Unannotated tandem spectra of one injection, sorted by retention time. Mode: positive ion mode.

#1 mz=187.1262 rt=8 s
(83.0868 175);
(84.9609 58);
(85.0295 72);
(88.0221 999);
(92.9494 69);
(97.9927 60);
(113.9651 163);
(115.9643 381);
(116.0031 93);
(117.9607 96);
(118.9690 215);
(119.9755 552);
(121.9739 70);
(131.9759 59);
(133.9760 228);
(134.0135 68);
(134.9642 63);
(141.0921 52);
(163.9108 228);
(163.9669 68);
(164.9103 658);
(187.1292 619)

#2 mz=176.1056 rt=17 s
(82.0531 292);
(83.0615 63);
(86.0251 79);
(88.0223 182);
(93.0459 68);
(94.0531 196);
(95.0618 96);
(108.0686 136);
(120.0569 37);
(134.0712 451);
(135.0792 999);
(136.0834 50);
(149.0963 35);
(153.0909 72);
(161.0841 81);
(176.1056 659)

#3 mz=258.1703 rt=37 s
(81.0709 33);
(84.0818 53);
(93.9647 13);
(95.0866 14);
(123.1170 257);
(124.1208 21);
(140.0681 312);
(140.1446 33);
(141.0729 73);
(180.8901 30);
(194.9456 20);
(195.8770 17);
(197.8906 95);
(198.0471 17);
(215.9046 82);
(223.8733 13);
(226.8965 23);
(234.9550 62);
(241.8841 21);
(253.8804 131);
(254.8884 24);
(258.1697 999)

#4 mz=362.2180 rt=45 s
(81.0708 43);
(89.0611 38);
(90.9778 82);
(95.0506 35);
(102.0918 999);
(103.0959 63);
(123.1184 222);
(149.0249 141);
(155.0656 37);
(167.0716 85);
(209.1451 40);
(232.9321 47);
(362.2156 684)

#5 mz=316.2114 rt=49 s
(85.0658 31);
(102.0925 63);
(115.0403 59);
(123.1184 76);
(159.0652 151);
(176.0920 222);
(216.1227 762);
(217.1256 107);
(294.8718 53);
(316.2114 999)

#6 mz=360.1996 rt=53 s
(84.0818 31);
(99.0452 32);
(102.0918 733);
(112.0778 25);
(117.9499 31);
(123.1183 157);
(184.1716 35);
(203.0577 167);
(220.0659 34);
(220.0814 203);
(232.9305 33);
(260.1126 665);
(261.1194 62);
(360.2017 999)

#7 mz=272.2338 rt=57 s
(90.0555 155);
(192.9127 54);
(209.1649 130);
(227.1753 999);
(228.1787 193)

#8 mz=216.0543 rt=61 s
(84.9602 315);
(102.9715 56);
(157.0282 156);
(176.9345 44);
(188.0598 136);
(192.0816 104);
(192.9511 94);
(193.9500 123);
(194.9435 999);
(198.0470 89);
(206.0724 61);
(212.9539 112);
(216.0542 757)

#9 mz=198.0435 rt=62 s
(84.9602 919);
(88.9698 145);
(95.0497 220);
(100.0772 371);
(102.9718 234);
(114.9731 180);
(120.9824 128);
(123.0456 145);
(125.0025 419);
(128.9524 999);
(135.9454 347);
(140.0468 644);
(146.9612 973);
(153.9560 330);
(155.0722 174);
(158.0046 120);
(158.9612 431);
(174.9850 681);
(176.9742 168);
(181.0886 132);
(188.0594 457);
(194.9436 414)

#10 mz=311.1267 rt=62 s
(84.9612 108);
(90.9776 43);
(188.0612 59);
(195.9868 30);
(198.0467 98);
(216.0540 999);
(217.0604 42);
(230.1422 57);
(234.0684 202);
(265.0094 96);
(289.9602 38);
(290.0228 36);
(302.1955 38)

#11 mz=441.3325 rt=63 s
(90.9777 103);
(102.0924 47);
(103.9445 51);
(115.9933 48);
(140.0699 78);
(140.1450 454);
(170.0577 54);
(184.1714 118);
(341.2486 280);
(441.3332 999)

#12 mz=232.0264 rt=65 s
(84.9605 133);
(120.1007 236);
(130.0839 79);
(138.1115 176);
(159.0304 123);
(166.9823 87);
(170.0282 456);
(186.0235 325);
(188.0364 877);
(199.2228 79);
(204.0342 140);
(208.9596 163);
(210.0466 97);
(213.9249 74);
(214.0190 444);
(215.0914 86);
(216.0573 362);
(222.9456 83);
(232.0259 999)

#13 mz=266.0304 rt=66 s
(77.9493 35);
(81.0708 48);
(97.9142 31);
(118.1558 31);
(136.0732 999);
(137.0777 63);
(216.8940 166);
(234.9041 50);
(237.9107 36);
(242.8938 53);
(243.8949 47);
(244.8897 482);
(253.8841 38)

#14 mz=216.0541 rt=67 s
(84.9602 323);
(102.9711 32);
(157.0279 94);
(188.0594 153);
(192.0815 111);
(192.9486 108);
(193.9473 150);
(194.0790 33);
(194.9433 999);
(198.0458 37);
(212.9572 86);
(216.0542 801)

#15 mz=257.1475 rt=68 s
(84.9609 33);
(123.1184 125);
(140.0681 999);
(216.0545 158);
(231.0219 64);
(234.9554 76);
(257.1481 121)

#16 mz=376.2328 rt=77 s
(85.9551 48);
(93.8653 38);
(102.0917 727);
(123.1181 52);
(180.7879 45);
(186.0790 258);
(204.0876 45);
(244.1220 60);
(258.1377 204);
(259.1408 56);
(276.1434 290);
(337.8193 38);
(376.2322 999)

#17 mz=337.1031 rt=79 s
(128.1078 43);
(184.1695 999);
(271.8523 32);
(315.8876 33);
(337.1045 312)

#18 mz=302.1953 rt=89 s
(89.0610 42);
(102.0918 999);
(103.0957 38);
(123.1184 323);
(137.0606 34);
(140.1446 76);
(151.0403 55);
(226.8951 123);
(273.0563 35);
(302.1957 993)

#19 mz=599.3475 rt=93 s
(77.8935 41);
(100.0123 42);
(102.0917 704);
(302.2008 86);
(308.2037 44);
(485.3576 999);
(486.3608 322);
(513.2872 50)

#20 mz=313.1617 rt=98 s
(80.0242 46);
(89.0611 144);
(90.9779 47);
(95.0481 73);
(102.0926 41);
(103.0403 149);
(105.0345 52);
(123.0434 189);
(133.0871 55);
(138.0666 142);
(147.0670 34);
(149.0596 449);
(151.0402 34);
(181.0834 999);
(182.0891 126);
(183.0628 391);
(195.1003 106);
(216.1257 76);
(255.1237 57);
(297.1570 44);
(308.9019 53);
(313.1615 889)

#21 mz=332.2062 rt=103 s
(84.0818 58);
(123.1183 185);
(137.0599 410);
(140.1449 82);
(149.0616 255);
(152.9501 46);
(158.1318 45);
(167.0705 423);
(177.0234 40);
(308.9028 84);
(332.2063 999)

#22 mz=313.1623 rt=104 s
(90.9778 50);
(95.0865 46);
(102.0923 118);
(105.0344 54);
(110.9203 37);
(123.0435 182);
(123.1181 78);
(138.0670 72);
(149.0596 603);
(181.0835 711);
(182.0880 55);
(183.0654 276);
(195.0995 40);
(201.0179 46);
(202.1091 43);
(255.1225 63);
(268.2643 44);
(304.3694 38);
(308.9023 49);
(313.1613 999)

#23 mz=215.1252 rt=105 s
(81.0712 24);
(84.9610 70);
(95.0867 22);
(99.0450 21);
(113.0613 13);
(115.0391 112);
(120.9819 15);
(123.0816 14);
(123.1183 84);
(125.0976 13);
(130.0335 17);
(144.0824 56);
(157.0278 62);
(173.0129 14);
(176.9402 48);
(192.9508 90);
(193.9506 71);
(215.1252 999)

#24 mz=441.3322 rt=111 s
(84.0819 37);
(90.9775 34);
(102.0917 999);
(123.1184 105);
(140.0698 77);
(140.1451 158);
(184.1714 33);
(441.3317 779)

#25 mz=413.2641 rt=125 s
(89.0610 305);
(102.0925 215);
(123.1185 284);
(140.0701 999);
(276.9269 227);
(289.3526 257);
(301.1459 966);
(313.1795 394)

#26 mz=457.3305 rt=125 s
(84.0818 65);
(102.0918 999);
(103.0957 45);
(123.1184 128);
(128.1086 42);
(140.0698 163);
(156.1397 38);
(184.1705 59);
(216.1250 82);
(285.9538 32);
(457.3297 925)

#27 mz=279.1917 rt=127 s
(81.0709 42);
(84.9308 37);
(84.9610 57);
(90.9947 43);
(97.0659 43);
(115.0760 55);
(123.0818 90);
(123.1184 49);
(127.9130 46);
(149.0234 999);
(150.0285 60);
(200.9216 167);
(223.0966 58);
(228.9160 172);
(256.9100 85);
(263.1288 80)

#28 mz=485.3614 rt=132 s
(81.0713 42);
(102.0917 999);
(103.0952 56);
(123.1186 115);
(128.1089 79);
(140.0698 37);
(184.1697 116);
(302.1959 118);
(303.2049 34);
(345.2444 44);
(386.2787 41);
(485.3587 710)

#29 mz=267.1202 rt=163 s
(81.0713 139);
(99.0455 120);
(101.0609 48);
(107.0865 57);
(111.0818 66);
(121.1029 133);
(123.0820 119);
(123.1178 51);
(125.0613 120);
(145.1027 45);
(149.0984 123);
(167.1089 125);
(189.1297 108);
(191.1085 112);
(193.0836 999);
(194.0900 108);
(202.1091 49);
(209.1170 858);
(210.1230 116);
(244.8870 51);
(249.1483 219);
(263.0822 45)

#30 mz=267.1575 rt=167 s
(81.0708 43);
(95.0865 58);
(99.0455 103);
(105.0347 73);
(109.0661 69);
(123.0818 89);
(125.0609 79);
(149.0980 98);
(163.1129 66);
(167.1088 83);
(189.0455 43);
(191.1084 77);
(193.0839 160);
(207.1408 77);
(209.1168 406);
(227.0588 372);
(245.0469 79);
(245.0694 999);
(246.0766 100);
(249.1481 177);
(263.0800 541);
(267.1611 893)

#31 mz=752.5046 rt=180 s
(84.0821 170);
(102.0918 999);
(103.0959 42);
(123.1182 185);
(128.1086 54);
(168.1398 50);
(184.1716 33);
(202.1100 44);
(324.2203 42);
(369.2389 237);
(386.2761 36);
(451.3253 115);
(752.5052 866)

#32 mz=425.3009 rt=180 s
(81.0705 49);
(84.0825 46);
(86.0617 34);
(90.9783 27);
(95.0868 12);
(97.0663 10);
(99.0453 10);
(102.0927 9);
(123.1187 142);
(124.1217 10);
(140.0693 14);
(140.1455 232);
(141.1482 26);
(158.9664 8);
(167.1088 8);
(168.1411 48);
(202.1107 31);
(220.9368 12);
(258.1728 9);
(286.1676 13);
(326.2007 12);
(425.3005 999)

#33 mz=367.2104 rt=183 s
(81.0711 33);
(90.9777 36);
(97.0662 33);
(99.0451 26);
(107.0867 26);
(123.0434 108);
(123.1180 43);
(125.0976 27);
(177.0904 42);
(181.0863 105);
(202.1095 30);
(213.0397 77);
(233.1171 26);
(237.1135 95);
(251.1251 513);
(252.1326 81);
(265.1451 25);
(293.1408 80);
(295.1555 42);
(309.1672 169);
(349.2067 25);
(367.2093 999)

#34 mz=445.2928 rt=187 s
(81.0711 66);
(83.0867 43);
(84.0822 72);
(91.9999 40);
(102.0926 75);
(123.1184 242);
(133.0649 309);
(140.0695 152);
(140.1434 386);
(149.0614 207);
(183.1016 46);
(258.1734 211);
(334.7307 42);
(382.1902 45);
(398.2976 55);
(402.6525 43);
(407.2065 46);
(445.2912 999)

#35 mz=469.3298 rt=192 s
(81.0707 40);
(84.0820 31);
(102.0917 999);
(103.0959 38);
(123.1186 177);
(128.1084 42);
(140.0695 73);
(168.1382 216);
(184.1714 76);
(469.3292 407)

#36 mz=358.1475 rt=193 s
(102.0930 60);
(123.1184 52);
(125.0594 47);
(155.0336 82);
(202.1102 50);
(211.0611 160);
(255.0837 343);
(311.1122 47);
(311.1462 999);
(312.1498 203);
(313.1298 49);
(358.1468 302)

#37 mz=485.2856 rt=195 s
(81.0710 66);
(84.0820 80);
(102.0917 999);
(103.0958 57);
(123.1185 170);
(128.1077 31);
(140.0700 133);
(184.1714 66);
(302.1989 31)

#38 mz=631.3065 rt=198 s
(81.0711 89);
(84.0822 67);
(99.0455 68);
(102.0927 64);
(107.0864 50);
(123.1171 247);
(125.0978 128);
(202.1076 148);
(203.0547 188);
(260.1128 999);
(261.1160 137);
(326.2014 71);
(373.1968 222);
(631.3049 407)

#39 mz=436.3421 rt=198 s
(81.0708 45);
(84.0817 37);
(89.0608 33);
(99.0452 53);
(123.1184 113);
(143.0956 140);
(149.0234 999);
(150.0280 104);
(167.0341 245);
(202.1098 190);
(329.6834 34);
(394.1308 33)

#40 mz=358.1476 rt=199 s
(81.0711 84);
(95.0865 38);
(99.0452 49);
(102.0925 54);
(123.0816 44);
(123.1184 153);
(125.0971 38);
(137.0977 33);
(143.0952 67);
(145.0510 50);
(155.0324 81);
(155.1082 34);
(202.1091 122);
(211.0606 89);
(255.0882 315);
(256.0894 40);
(279.1994 33);
(311.1135 60);
(311.1462 999);
(312.1501 197);
(313.1292 55);
(358.1473 269)

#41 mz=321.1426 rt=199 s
(81.0710 82);
(85.0659 94);
(95.0868 47);
(97.0661 53);
(99.0818 81);
(102.0928 63);
(109.0657 74);
(115.0403 70);
(115.0766 48);
(123.0429 56);
(123.1183 58);
(127.0769 84);
(141.0906 47);
(146.9817 999);
(153.0915 53);
(198.9712 157);
(203.0473 212);
(221.0562 332);
(243.1436 51);
(255.0340 60);
(281.0495 51);
(299.0603 69)

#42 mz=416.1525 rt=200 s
(123.1181 41);
(167.0719 42);
(179.1063 36);
(181.0506 30);
(202.1105 89);
(213.0368 999);
(214.0435 101);
(216.1260 37);
(369.1523 263);
(416.1518 377)

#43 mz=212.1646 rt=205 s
(81.0705 228);
(83.0861 362);
(85.0662 115);
(88.0763 190);
(91.0547 238);
(93.0703 203);
(95.0869 153);
(107.0860 298);
(109.1015 394);
(111.0808 292);
(119.0870 154);
(121.1014 640);
(125.0961 269);
(135.1184 149);
(137.0962 999);
(149.1325 807);
(153.0909 847);
(166.1591 417);
(167.1451 150);
(177.1273 446);
(195.1379 757);
(212.1675 558)

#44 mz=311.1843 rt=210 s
(81.0710 179);
(84.0818 82);
(99.0453 103);
(102.0928 313);
(105.0346 115);
(113.0611 86);
(123.0434 495);
(123.0816 102);
(123.1185 462);
(124.1133 118);
(137.0593 324);
(143.0959 308);
(145.0510 108);
(149.0596 999);
(181.0856 83);
(197.0813 558);
(202.1074 440);
(210.9229 77);
(239.1275 97);
(243.1498 113);
(248.9029 89);
(266.9150 102)

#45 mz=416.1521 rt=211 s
(81.0710 41);
(95.0862 31);
(97.0661 33);
(100.0768 51);
(102.0925 36);
(123.0816 35);
(123.1179 51);
(124.1135 107);
(145.0508 125);
(167.0705 225);
(181.0510 59);
(191.0721 46);
(202.1096 94);
(213.0401 519);
(269.0671 145);
(313.0886 384);
(314.0979 39);
(369.1518 999);
(370.1202 35);
(370.1550 182);
(416.1510 310)

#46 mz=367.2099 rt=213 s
(90.9778 100);
(99.0455 80);
(107.0865 52);
(109.0657 51);
(123.0433 207);
(123.0816 78);
(123.1182 82);
(137.0599 49);
(140.0700 64);
(141.0336 45);
(179.0692 60);
(181.0850 106);
(183.0654 59);
(197.0801 72);
(202.1093 82);
(235.1337 52);
(237.1134 83);
(267.1607 46);
(295.1546 75);
(307.1929 74);
(309.1722 73);
(367.2083 999)

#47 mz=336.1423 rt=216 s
(81.0711 29);
(83.0502 14);
(84.0818 17);
(95.0868 28);
(97.0658 17);
(102.0922 50);
(122.0982 52);
(123.0812 21);
(123.1185 120);
(137.0979 17);
(143.0952 17);
(149.0723 30);
(171.1265 16);
(193.1400 18);
(202.1103 94);
(214.0354 346);
(216.1263 19);
(255.0946 15);
(273.1059 58);
(279.1619 16);
(291.1164 72);
(336.1415 999)

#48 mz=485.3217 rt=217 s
(81.0708 37);
(84.0816 38);
(102.0917 999);
(103.0958 31);
(123.1184 167);
(138.1292 108);
(140.0603 30);
(140.0697 164);
(202.1089 53);
(435.0777 34)

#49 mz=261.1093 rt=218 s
(90.9772 297);
(149.0255 165);
(175.0298 32);
(193.0404 31);
(237.9104 51);
(261.1086 999)

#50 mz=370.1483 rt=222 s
(81.0711 45);
(123.0433 138);
(123.1186 104);
(124.0888 154);
(135.0425 77);
(151.0745 42);
(155.0335 672);
(179.1072 99);
(181.0859 88);
(183.0654 39);
(191.1043 791);
(192.1096 42);
(193.0857 43);
(202.1101 106);
(238.0827 54);
(238.1047 999);
(239.1117 139);
(255.1248 100);
(309.2081 74);
(323.1462 472);
(324.1537 79);
(370.1468 515)

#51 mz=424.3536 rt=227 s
(81.0711 61);
(90.9771 595);
(96.0817 119);
(114.0928 275);
(123.0436 112);
(123.1179 103);
(140.0685 66);
(197.2022 92);
(198.1871 137);
(209.1658 99);
(220.9379 396);
(226.1949 83);
(278.9539 72);
(288.1588 85);
(288.9255 240);
(293.2583 536);
(294.2660 107);
(309.1697 83);
(310.2883 109);
(324.2193 229);
(406.3428 999);
(407.3527 309)

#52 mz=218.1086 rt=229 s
(82.9460 26);
(93.0708 20);
(121.1018 26);
(133.9590 19);
(154.9433 25);
(172.9539 137);
(190.9655 37);
(194.9463 77);
(195.9459 21);
(203.0855 196);
(218.1086 999)

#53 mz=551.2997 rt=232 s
(84.0816 95);
(184.0754 71);
(184.1696 999);
(185.1728 115);
(551.2957 302)

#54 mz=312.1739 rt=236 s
(123.1182 47);
(149.0598 120);
(151.0580 178);
(152.0643 999);
(153.0692 68);
(197.0639 113);
(198.0696 975);
(199.0732 126);
(202.1104 63);
(248.9036 72);
(266.9145 75);
(293.2590 120)

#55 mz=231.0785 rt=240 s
(81.0709 34);
(84.9609 37);
(91.0553 45);
(95.0869 33);
(133.0666 129);
(148.0887 44);
(149.1343 138);
(167.1449 59);
(174.1299 95);
(175.0155 999);
(176.0201 87);
(190.0996 36);
(212.1659 32)

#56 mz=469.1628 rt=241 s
(100.0770 358);
(102.0565 59);
(102.0924 133);
(123.1181 96);
(140.0690 102);
(202.1087 91);
(250.2282 56);
(286.1434 62);
(338.6815 66);
(343.1016 67);
(345.2280 58);
(371.2229 113);
(374.6939 59);
(404.2431 58);
(456.0380 63);
(469.1625 999)

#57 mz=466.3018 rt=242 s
(84.0817 135);
(95.0866 259);
(97.0663 593);
(99.0446 999);
(101.0609 227);
(113.0613 167);
(123.0437 107);
(123.0819 528);
(140.0697 151);
(200.8316 118);
(251.1280 126);
(353.0911 217);
(431.1568 108)

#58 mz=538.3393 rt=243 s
(81.0708 39);
(123.1169 297);
(195.1409 77);
(298.2064 119);
(338.1938 45);
(338.2323 999);
(339.2356 241);
(538.3369 642)

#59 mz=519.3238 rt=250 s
(81.0708 52);
(83.0866 52);
(85.0662 35);
(99.0451 65);
(100.0767 113);
(102.0926 141);
(123.1184 140);
(124.1133 62);
(133.0657 40);
(133.0870 35);
(136.0525 458);
(138.0503 66);
(184.1714 43);
(202.1084 245);
(218.1314 42);
(383.2580 51);
(419.2310 230);
(420.2406 57);
(421.2356 43);
(456.3206 46);
(483.3511 144);
(519.3230 999)

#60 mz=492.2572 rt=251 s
(90.9778 82);
(99.0452 55);
(102.8658 44);
(107.0869 82);
(117.0709 64);
(119.0859 999);
(120.0901 68);
(121.1021 48);
(123.1178 44);
(129.0564 84);
(133.0664 224);
(135.0820 226);
(151.0754 324);
(167.0722 200);
(184.1708 69);
(220.9365 90);
(288.9260 64);
(371.3991 53);
(447.2085 92)

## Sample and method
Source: Homo sapiens
Mass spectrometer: Q Exactive
Preparation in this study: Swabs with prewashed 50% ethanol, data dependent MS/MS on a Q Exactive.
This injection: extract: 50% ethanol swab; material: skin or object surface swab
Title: MS Group 4 Person 4.1 through 4.4
Accession: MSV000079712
